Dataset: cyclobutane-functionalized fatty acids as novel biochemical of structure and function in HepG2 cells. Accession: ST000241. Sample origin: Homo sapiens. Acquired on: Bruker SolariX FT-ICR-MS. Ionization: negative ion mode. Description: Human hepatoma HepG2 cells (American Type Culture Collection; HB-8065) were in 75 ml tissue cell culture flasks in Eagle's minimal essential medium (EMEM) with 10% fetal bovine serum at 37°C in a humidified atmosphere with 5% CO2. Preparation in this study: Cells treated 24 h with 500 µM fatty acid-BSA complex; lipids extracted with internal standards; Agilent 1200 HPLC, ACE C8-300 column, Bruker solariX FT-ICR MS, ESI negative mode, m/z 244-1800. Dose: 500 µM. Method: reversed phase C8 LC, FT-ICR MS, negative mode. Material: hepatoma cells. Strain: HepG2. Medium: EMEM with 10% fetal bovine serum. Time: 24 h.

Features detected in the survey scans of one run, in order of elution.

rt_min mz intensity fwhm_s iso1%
25.84 1130.721 1.2e5 8 -
25.84 981.096 1.0e5 6 -
25.84 275.531 7.8e4 18 -
25.87 395.278 6.1e4 6 -
25.89 1130.749 1.1e5 7 -
25.92 690.525 1.0e5 6 -
25.95 1131.739 1.4e5 7 -
25.95 1095.752 1.3e5 5 -
25.95 1096.788 1.3e5 21 -
25.95 840.543 9.6e4 10 -
25.96 639.491 1.2e5 10 -
25.98 636.545 1.3e5 13 -
25.98 804.575 9.8e4 13 -
25.98 808.578 9.5e4 14 -
25.98 804.526 7.8e4 5 -
26.01 747.530 1.3e5 7 -
26.01 1030.671 1.2e5 10 -
26.04 213.180 1.3e5 12 -
26.04 842.613 1.2e5 10 -
26.05 1361.001 1.2e5 13 85
26.11 740.544 1.1e5 9 -
26.14 700.486 1.0e5 5 -
26.17 859.666 1.0e5 11 -
26.19 1471.042 1.0e5 6 -
26.22 770.531 9.8e4 14 -
26.23 791.521 1.0e5 5 -
26.23 875.596 9.7e4 5 -
26.25 766.587 1.3e5 13 -
26.25 1051.698 1.2e5 5 -
26.25 1552.051 1.2e5 9 -
26.25 511.734 9.8e4 6 -
26.28 839.541 1.3e5 5 -
26.28 993.663 9.7e4 12 -
26.28 264.195 7.6e4 10 -
26.29 1280.774 1.1e5 5 -
26.29 653.523 1.1e5 8 -
26.29 511.400 8.5e4 13 -
26.31 1548.025 1.2e5 15 96
26.31 1529.059 1.1e5 13 -
26.31 856.627 7.4e4 6 -
26.31 153.516 7.0e4 6 -
26.32 1553.059 1.1e5 12 -
26.37 724.511 1.0e5 12 -
26.37 751.515 1.0e5 11 -
26.38 249.198 1.0e5 110 -
26.38 715.495 8.6e4 7 -
26.41 936.730 1.3e5 40 -
26.41 762.511 9.7e4 17 -
26.44 859.667 1.2e5 12 -
26.44 717.486 1.0e5 7 -
26.50 986.683 1.3e5 7 -
26.50 1003.750 1.2e5 15 -
26.50 980.753 1.1e5 5 122
26.50 716.454 7.9e4 6 -
26.52 344.257 1.0e5 7 -
26.53 933.712 1.4e5 28 -
26.55 1057.689 1.2e5 13 -
26.55 960.668 1.1e5 7 -
26.55 371.767 9.9e4 13 -
26.56 1419.029 1.1e5 9 -
26.56 1500.018 1.0e5 9 -
26.56 358.257 9.2e4 13 -
26.56 486.725 7.0e4 8 -
26.58 1141.740 9.8e4 16 -
26.59 1537.031 1.3e5 7 -
26.59 805.514 1.3e5 21 -
26.59 248.191 1.2e5 22 -
26.59 779.545 1.2e5 9 -
26.59 143.312 8.1e4 12 -
26.61 1435.991 1.4e5 11 -
26.61 800.525 1.3e5 13 -
26.61 716.548 1.2e5 16 -
26.61 788.544 9.6e4 10 -
26.61 649.913 8.2e4 6 -
26.62 1507.001 1.1e5 7 -
26.62 148.716 6.8e4 6 -
26.67 1031.779 1.1e5 7 -
26.70 591.525 8.7e4 5 -
26.71 986.744 1.0e5 11 -
26.71 358.771 5.3e4 8 -
26.74 741.509 1.2e5 22 -
26.74 960.729 8.9e4 9 -
26.76 859.667 1.1e5 17 -
26.77 832.574 9.0e4 5 -
26.79 1008.687 1.1e5 4 -
26.80 1176.246 1.2e5 5 -
26.80 1088.719 1.2e5 22 -
26.80 874.593 1.1e5 6 -
26.83 985.740 1.3e5 19 -
26.87 652.575 1.1e5 13 -
26.89 765.507 1.0e5 8 -
26.90 768.564 1.3e5 9 -
26.92 341.606 6.5e4 5 -
26.95 1023.697 1.1e5 18 -
26.95 647.452 1.0e5 9 -
26.96 1025.695 9.2e4 5 -
26.98 854.562 1.0e5 10 -
26.99 341.943 1.0e5 28 -
27.01 815.544 1.4e5 32 -
27.03 451.446 1.2e5 7 -
27.03 859.665 1.1e5 13 -
27.03 669.058 7.8e4 8 -
27.04 342.277 6.4e4 12 -
27.06 1005.696 1.2e5 12 -
27.06 981.098 1.2e5 24 -
27.06 821.568 9.5e4 5 -
27.10 329.950 1.2e5 27 -
27.10 1472.053 1.0e5 10 -
27.10 230.881 8.7e4 5 -
27.12 1501.025 1.3e5 11 -
27.12 926.666 1.0e5 8 -
27.12 738.490 8.5e4 16 -
27.12 338.622 7.2e4 9 -
27.13 384.286 1.2e5 28 53
27.13 695.568 1.1e5 6 -
27.16 330.284 6.8e4 13 -
27.18 821.567 1.0e5 4 -
27.18 812.524 9.4e4 7 -
27.19 831.528 1.2e5 13 -
27.20 330.622 1.1e5 13 70
27.23 258.858 1.0e5 102 -
27.23 1248.263 9.1e4 6 -
27.25 840.552 1.2e5 4 -
27.29 714.492 9.5e4 4 -
27.29 893.713 8.7e4 7 -
27.29 673.467 7.7e4 8 -
27.31 829.558 1.1e5 7 -
27.32 764.505 1.2e5 18 -
27.34 1005.803 9.0e4 9 -
27.37 1029.720 1.1e5 13 -
27.37 1003.786 1.1e5 6 -
27.37 849.581 8.2e4 6 -
27.41 899.649 1.3e5 19 -
27.46 718.505 1.4e5 7 -
27.46 944.736 1.3e5 13 -
27.46 1097.716 1.0e5 7 -
27.47 1021.773 1.0e5 5 -
27.49 1020.820 1.3e5 14 -
27.49 1073.699 1.3e5 13 -
27.49 859.667 1.1e5 16 -
27.50 1043.813 1.4e5 18 -
27.50 1023.730 1.0e5 9 -
27.52 757.540 1.1e5 8 -
27.53 776.544 1.3e5 9 -
27.53 930.678 1.2e5 14 -
27.53 1003.704 1.2e5 5 -
27.58 747.565 8.0e4 6 -
27.59 1403.935 9.8e4 4 -
27.62 782.551 1.2e5 28 -
27.62 1022.776 1.1e5 6 -
27.64 723.598 1.1e5 11 -
27.65 857.587 1.2e5 32 -
27.67 773.566 1.3e5 13 -
27.67 1016.788 9.5e4 7 -
27.70 479.476 1.0e5 8 -
27.71 1035.728 1.3e5 14 -
27.73 711.607 6.8e4 5 -
27.74 967.709 1.1e5 13 81
27.80 249.198 5.9e4 12 -
27.82 776.505 1.3e5 12 -
27.82 1404.934 1.1e5 8 -
27.85 930.698 1.1e5 9 -
27.85 782.551 8.0e4 7 -
27.86 853.554 1.2e5 19 -
27.86 1064.760 1.0e5 7 -
27.86 740.506 9.8e4 8 -
27.88 744.505 1.3e5 22 -
27.88 720.511 1.1e5 15 -
27.91 939.750 1.3e5 16 -
27.91 1033.749 1.3e5 10 -
27.91 956.684 1.2e5 4 -
27.91 1015.782 9.7e4 13 -
27.91 859.666 8.5e4 4 -
27.92 848.579 9.7e4 8 -
27.94 789.528 1.1e5 10 -
27.95 359.265 1.2e5 22 -
27.95 240.191 6.9e4 22 -
27.98 782.518 8.4e4 7 -
27.98 708.635 7.4e4 6 -
28.01 812.522 1.1e5 20 -
28.01 998.711 9.5e4 12 -
28.01 1645.257 9.3e4 12 -
28.03 143.715 1.0e5 24 -
28.03 718.466 1.0e5 18 -
28.04 1007.704 1.1e5 6 -
28.06 720.513 1.1e5 15 -
28.06 327.601 9.4e4 17 -
28.09 324.618 1.0e5 21 -
28.12 995.737 1.4e5 18 -
28.12 307.272 1.0e5 18 -
28.13 372.285 8.1e4 25 -
28.16 852.552 1.3e5 13 -
28.18 996.738 9.6e4 11 -
28.18 507.506 7.9e4 6 -
28.21 924.758 1.4e5 17 -
28.21 671.067 1.3e5 56 -
28.21 718.580 7.4e4 8 -
28.22 827.541 1.1e5 8 -
28.25 778.556 1.1e5 15 -
28.27 962.782 1.3e5 5 -
